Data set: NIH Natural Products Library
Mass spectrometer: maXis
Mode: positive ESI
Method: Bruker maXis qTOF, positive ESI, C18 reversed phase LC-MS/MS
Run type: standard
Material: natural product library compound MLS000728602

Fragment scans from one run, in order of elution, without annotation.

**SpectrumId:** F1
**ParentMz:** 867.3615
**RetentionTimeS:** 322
{825.996, 3};{804.041, 3};{696.691, 4};{567.130, 4};{502.192, 4};{458.867, 4};{457.154, 5};{456.171, 4}
{455.772, 3};{455.172, 24};{454.174, 43};{453.169, 100};{453.015, 3};{452.955, 3};{452.278, 3};{451.897, 4}
{447.196, 3};{440.909, 4};{439.143, 3};{438.268, 3};{438.216, 8};{437.190, 8};{426.182, 5};{414.029, 4}
{394.981, 4};{384.826, 4};{383.047, 3};{326.216, 4};{324.081, 4};{319.290, 5};{316.328, 3};{248.013, 5}
{217.052, 4}

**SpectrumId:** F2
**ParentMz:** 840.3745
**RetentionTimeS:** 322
{789.709, 6};{783.106, 5};{684.962, 5};{668.802, 6};{553.904, 5};{535.178, 5};{522.191, 6};{520.768, 5}
{453.167, 6};{439.200, 16};{438.199, 27};{437.281, 8};{437.193, 80};{428.191, 5};{428.107, 7};{427.183, 26}
{426.179, 100};{426.108, 8};{425.169, 6};{425.044, 8};{424.165, 10};{412.197, 7};{411.139, 6};{409.172, 5}
{408.171, 6};{408.133, 6};{385.955, 6};{345.144, 5};{341.088, 6};{336.195, 5};{333.922, 6};{330.067, 8}
{313.943, 5};{303.123, 7};{270.960, 7};{226.956, 5}

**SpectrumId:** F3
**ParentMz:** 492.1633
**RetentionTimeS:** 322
{438.205, 44};{437.195, 23};{432.197, 24};{425.294, 6};{420.175, 20};{391.882, 23};{367.060, 27};{360.187, 37}
{349.160, 24};{343.131, 15};{316.891, 13};{295.062, 21};{256.102, 18};{240.008, 26};{222.947, 22};{171.122, 45}
{171.043, 25};{170.119, 100};{167.081, 27};{125.832, 16};{108.091, 32}

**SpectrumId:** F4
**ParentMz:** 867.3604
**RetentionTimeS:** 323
{833.960, 19};{807.012, 21};{731.217, 19};{668.786, 21};{646.098, 17};{628.129, 25};{595.813, 23};{589.708, 18}
{577.136, 21};{542.222, 21};{534.805, 17};{484.107, 20};{468.113, 27};{467.091, 23};{466.107, 20};{465.116, 18}
{464.490, 23};{464.108, 48};{456.203, 17};{455.172, 45};{454.169, 62};{453.168, 100};{452.980, 25};{452.231, 20}
{450.085, 24};{450.072, 18};{449.081, 46};{437.170, 36};{432.764, 18};{424.835, 26};{424.163, 19};{417.889, 20}
{349.063, 24};{321.010, 18};{266.139, 20};{248.982, 18}

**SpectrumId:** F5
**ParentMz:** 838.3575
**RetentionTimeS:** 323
{439.204, 3};{438.197, 10};{437.196, 33};{426.172, 3};{425.168, 29};{424.164, 100}

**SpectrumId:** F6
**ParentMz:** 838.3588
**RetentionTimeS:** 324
{730.395, 4};{706.173, 5};{679.218, 4};{629.681, 4};{573.084, 4};{565.136, 4};{521.163, 4};{511.814, 5}
{463.825, 4};{458.926, 4};{441.139, 4};{441.051, 5};{440.133, 9};{438.189, 14};{437.195, 17};{427.958, 4}
{426.174, 11};{425.168, 21};{424.163, 100};{420.897, 6};{410.150, 4};{407.310, 7};{400.828, 6};{398.795, 5}
{345.832, 4};{336.151, 4};{329.694, 5};{320.251, 5};{318.015, 4};{315.754, 5};{305.689, 6};{294.826, 3}
{285.355, 5};{270.272, 5};{194.797, 8};{167.027, 8}

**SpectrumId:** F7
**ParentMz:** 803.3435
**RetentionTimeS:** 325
{404.187, 3};{403.186, 28};{402.183, 100};{320.113, 3};{319.110, 8};{302.099, 3};{301.099, 9};{300.115, 7}
{292.119, 6};{291.114, 20};{274.104, 3};{273.102, 19}

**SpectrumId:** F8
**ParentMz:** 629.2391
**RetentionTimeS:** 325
{626.464, 25};{569.436, 3};{540.430, 6};{513.084, 19};{504.157, 21};{501.212, 26};{500.201, 45};{448.822, 19}
{441.106, 33};{431.494, 23};{425.175, 16};{424.708, 17};{424.163, 100};{395.194, 15};{357.171, 22};{357.119, 34}
{345.376, 8};{281.923, 19};{238.180, 22};{172.067, 23};{162.051, 33};{147.083, 26};{126.918, 25}

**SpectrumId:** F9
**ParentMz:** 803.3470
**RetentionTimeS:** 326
{404.193, 7};{403.186, 25};{402.183, 100};{320.109, 4};{319.111, 11};{302.106, 3};{301.101, 10};{292.117, 9}
{291.116, 24};{274.102, 9};{273.102, 17}

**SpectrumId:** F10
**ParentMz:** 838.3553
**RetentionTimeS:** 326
{822.801, 13};{797.120, 14};{710.697, 14};{640.681, 13};{582.096, 13};{579.750, 11};{565.134, 15};{517.118, 16}
{512.809, 12};{501.862, 16};{472.718, 18};{441.156, 17};{440.142, 33};{439.205, 12};{438.205, 30};{437.196, 12}
{427.427, 11};{426.161, 19};{425.165, 71};{424.163, 100};{424.105, 17};{416.808, 17};{390.276, 13};{389.847, 14}
{386.897, 20};{338.081, 12};{323.905, 20};{322.864, 12};{300.882, 17};{291.983, 15};{289.908, 8};{269.308, 22}
{259.961, 17};{252.183, 21};{242.121, 15};{198.994, 12}

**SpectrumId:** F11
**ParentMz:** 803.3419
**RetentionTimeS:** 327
{695.047, 18};{688.044, 17};{674.780, 18};{652.422, 20};{639.010, 25};{607.844, 28};{583.778, 16};{572.265, 23}
{554.822, 25};{548.707, 17};{510.306, 18};{492.790, 25};{478.331, 23};{464.095, 17};{430.160, 22};{424.166, 21}
{411.938, 18};{409.051, 17};{404.190, 23};{403.188, 37};{402.179, 100};{386.847, 23};{369.003, 17};{367.185, 19}
{355.991, 24};{324.912, 20};{322.910, 17};{320.119, 29};{319.108, 40};{301.104, 21};{300.878, 20};{292.105, 24}
{291.118, 41};{273.097, 20};{218.094, 23};{146.020, 33}

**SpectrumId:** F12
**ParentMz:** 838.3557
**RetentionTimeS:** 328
{803.082, 12};{767.489, 11};{715.182, 9};{681.669, 15};{675.985, 18};{674.785, 16};{665.742, 18};{663.803, 9}
{652.707, 20};{637.767, 16};{602.815, 10};{594.711, 14};{574.724, 9};{573.675, 9};{568.710, 14};{523.884, 16}
{506.761, 19};{472.870, 12};{471.984, 17};{440.138, 23};{437.187, 19};{427.291, 14};{425.161, 43};{424.297, 12}
{424.162, 100};{394.462, 12};{366.861, 18};{353.098, 12};{338.080, 19};{338.011, 14};{302.815, 16};{297.923, 20}
{287.909, 18};{286.819, 10};{256.016, 9};{232.840, 14}
